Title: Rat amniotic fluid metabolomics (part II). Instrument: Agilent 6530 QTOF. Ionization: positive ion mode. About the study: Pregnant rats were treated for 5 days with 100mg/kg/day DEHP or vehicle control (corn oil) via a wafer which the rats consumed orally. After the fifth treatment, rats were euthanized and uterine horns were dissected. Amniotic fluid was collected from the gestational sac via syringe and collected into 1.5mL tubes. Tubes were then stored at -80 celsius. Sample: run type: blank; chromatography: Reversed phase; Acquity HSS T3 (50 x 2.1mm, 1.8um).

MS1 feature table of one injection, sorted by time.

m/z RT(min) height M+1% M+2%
809.491 22.37 3.6e3 154 -
290.640 22.38 2.2e4 - -
805.006 22.38 1.7e4 80 -
561.391 22.38 1.2e4 - -
288.141 22.38 5.7e3 - -
552.317 22.39 2.2e4 54 -
780.976 22.39 2.0e4 - -
605.422 22.39 1.0e4 - -
547.650 22.39 7.8e3 82 -
606.309 22.40 2.7e4 35 -
259.632 22.40 2.2e4 32 -
502.291 22.40 2.2e4 - -
781.488 22.40 1.6e4 - -
649.446 22.40 8.1e3 42 -
693.471 22.40 6.8e3 - -
791.978 22.40 4.9e3 90 -
617.278 22.40 4.6e3 - -
583.301 22.40 4.3e3 60 -
240.101 22.40 3.7e3 - -
624.281 22.40 3.7e3 - -
560.310 22.41 1.2e4 - -
373.869 22.41 6.3e3 74 -
282.157 22.41 5.1e3 - -
446.789 22.41 4.2e3 - -
540.319 22.41 3.8e3 - -
580.287 22.41 3.6e3 48 -
795.996 22.41 1.4e4 93 -
548.356 22.41 1.0e4 - -
280.262 22.41 5.2e3 - -
554.328 22.41 4.4e3 54 -
429.779 22.41 4.2e3 - -
416.773 22.42 9.7e3 55 -
476.799 22.42 5.8e3 30 -
806.490 22.42 5.4e3 67 54
289.147 22.42 4.1e3 - -
783.499 22.42 3.8e3 87 -
394.758 22.43 2.3e4 43 -
780.988 22.43 1.1e4 - -
413.733 22.43 9.6e3 - -
521.828 22.43 6.1e3 - -
570.337 22.43 5.7e3 53 -
529.819 22.43 5.5e3 - -
774.986 22.43 5.5e3 91 -
782.502 22.43 4.6e3 - -
794.499 22.43 4.4e3 70 -
666.414 22.43 3.8e3 64 -
810.491 22.43 3.7e3 - -
495.370 22.44 2.3e4 - -
788.507 22.44 1.9e4 73 30
326.165 22.44 1.7e4 - -
313.170 22.44 1.4e4 - -
268.162 22.44 1.3e4 - -
674.413 22.44 7.4e3 48 47
479.351 22.44 6.2e3 - -
365.193 22.44 5.4e3 - -
371.186 22.44 5.2e3 - -
175.112 22.44 4.6e3 - -
759.977 22.44 4.4e3 92 -
299.188 22.44 4.4e3 - -
449.336 22.44 3.9e3 - -
322.268 22.44 3.8e3 - -
499.309 22.45 1.6e4 56 -
373.753 22.45 1.5e4 - -
154.599 22.45 1.1e4 - -
566.333 22.45 8.9e3 54 -
517.359 22.45 6.7e3 - -
469.320 22.45 6.7e3 - -
328.159 22.45 6.5e3 - -
564.306 22.45 6.1e3 - -
776.500 22.45 5.3e3 - -
501.828 22.45 5.0e3 - -
355.188 22.45 5.0e3 - -
324.162 22.45 4.4e3 - -
262.167 22.45 4.3e3 - -
561.408 22.46 1.9e4 - -
305.663 22.46 1.8e4 34 -
238.626 22.46 1.7e4 - -
465.355 22.46 1.6e4 35 -
473.330 22.46 1.2e4 37 -
353.231 22.46 8.9e3 - -
425.358 22.46 5.7e3 - -
437.318 22.46 5.7e3 - -
197.120 22.46 1.6e4 25 -
530.330 22.46 1.4e4 - -
514.331 22.46 1.4e4 66 -
401.269 22.46 1.0e4 33 -
355.282 22.46 9.2e3 - -
388.759 22.46 8.7e3 - -
457.793 22.46 7.2e3 62 -
284.640 22.46 5.8e3 55 -
295.224 22.46 3.9e3 - -
990.676 22.46 3.6e3 - -
451.792 22.47 8.1e3 - -
283.641 22.47 7.9e3 - -
304.157 22.47 7.0e3 - -
728.448 22.47 4.7e3 58 -
540.333 22.47 4.0e3 - -
256.263 22.48 1.9e4 - -
534.355 22.48 1.8e4 - -
425.767 22.48 1.6e4 59 -
459.315 22.48 1.1e4 - -
431.771 22.48 8.5e3 73 -
470.802 22.48 4.9e3 - -
512.463 22.49 2.2e4 39 -
419.767 22.49 1.6e4 47 -
359.154 22.49 1.1e4 - -
393.298 22.49 9.6e3 - -
278.245 22.49 6.6e3 - -
171.094 22.49 6.6e3 - -
431.262 22.49 6.5e3 - -
398.761 22.49 6.5e3 - -
413.274 22.49 6.2e3 - -
826.526 22.49 5.5e3 - -
347.201 22.49 5.0e3 - -
399.292 22.49 4.5e3 - -
325.225 22.49 4.2e3 - -
619.407 22.50 1.4e4 48 -
411.770 22.50 1.3e4 62 -
515.835 22.50 9.1e3 40 -
406.759 22.50 7.9e3 26 -
493.372 22.50 7.8e3 - -
333.154 22.50 7.5e3 - -
301.207 22.50 5.1e3 - -
521.835 22.50 5.0e3 - -
456.800 22.50 4.4e3 - -
500.328 22.50 4.0e3 - -
645.433 22.50 4.0e3 - -
444.780 22.50 4.0e3 - -
150.088 22.50 3.8e3 - -
508.832 22.50 3.6e3 - -
690.431 22.51 1.3e4 40 20
323.203 22.51 1.2e4 - -
432.774 22.51 1.1e4 23 -
485.328 22.51 1.0e4 - -
636.423 22.51 1.0e4 48 -
501.834 22.51 9.4e3 - -
440.316 22.51 8.6e3 - -
477.341 22.51 8.0e3 - -
799.529 22.51 6.8e3 - -
269.644 22.51 6.3e3 - -
566.321 22.51 5.9e3 - -
658.407 22.51 5.5e3 - -
567.334 22.51 5.4e3 - -
449.331 22.51 4.8e3 - -
537.375 22.51 4.7e3 - -
443.327 22.51 4.5e3 - -
354.410 22.51 9.8e3 35 -
435.313 22.51 9.3e3 36 -
534.838 22.51 6.3e3 - -
283.262 22.51 4.8e3 - -
179.607 22.51 4.8e3 - -
631.445 22.51 4.7e3 - -
349.271 22.51 4.6e3 - -
554.349 22.51 4.3e3 - -
494.352 22.51 4.1e3 - -
647.435 22.51 3.9e3 - -
468.366 22.51 3.8e3 - -
302.650 22.51 3.6e3 - -
460.318 22.51 3.6e3 - -
557.375 22.52 1.8e4 - -
688.417 22.52 1.4e4 43 -
666.434 22.52 1.3e4 46 -
479.343 22.52 8.4e3 - -
352.694 22.52 7.1e3 - -
223.168 22.52 7.0e3 - -
378.329 22.52 6.2e3 - -
556.362 22.52 4.9e3 - -
367.211 22.52 4.4e3 - -
475.341 22.53 2.0e4 - -
305.245 22.53 1.5e4 23 20
467.369 22.53 1.2e4 - -
575.386 22.53 7.7e3 - -
447.334 22.53 5.1e3 - -
174.958 22.53 3.7e3 - -
539.361 22.53 3.6e3 - -
420.773 22.54 2.2e4 16 -
528.343 22.54 1.8e4 - -
272.658 22.54 1.0e4 - -
85.042 22.54 3.6e3 - -
464.316 22.55 2.3e4 - -
337.267 22.55 1.9e4 - -
529.340 22.55 1.5e4 - -
441.302 22.55 7.8e3 36 -
513.831 22.55 6.8e3 - -
331.225 22.55 6.7e3 - -
359.255 22.55 6.6e3 - -
251.634 22.55 6.3e3 - -
514.841 22.55 5.8e3 - -
522.835 22.55 5.7e3 - -
536.852 22.55 5.5e3 - -
938.637 22.55 5.2e3 - -
540.855 22.55 5.2e3 - -
515.844 22.55 4.6e3 - -
387.762 22.55 4.5e3 - -
419.311 22.55 4.1e3 - -
805.020 22.56 1.3e4 89 -
608.325 22.56 1.2e4 - -
290.650 22.56 8.3e3 - -
240.100 22.56 5.6e3 - -
477.806 22.56 5.0e3 - -
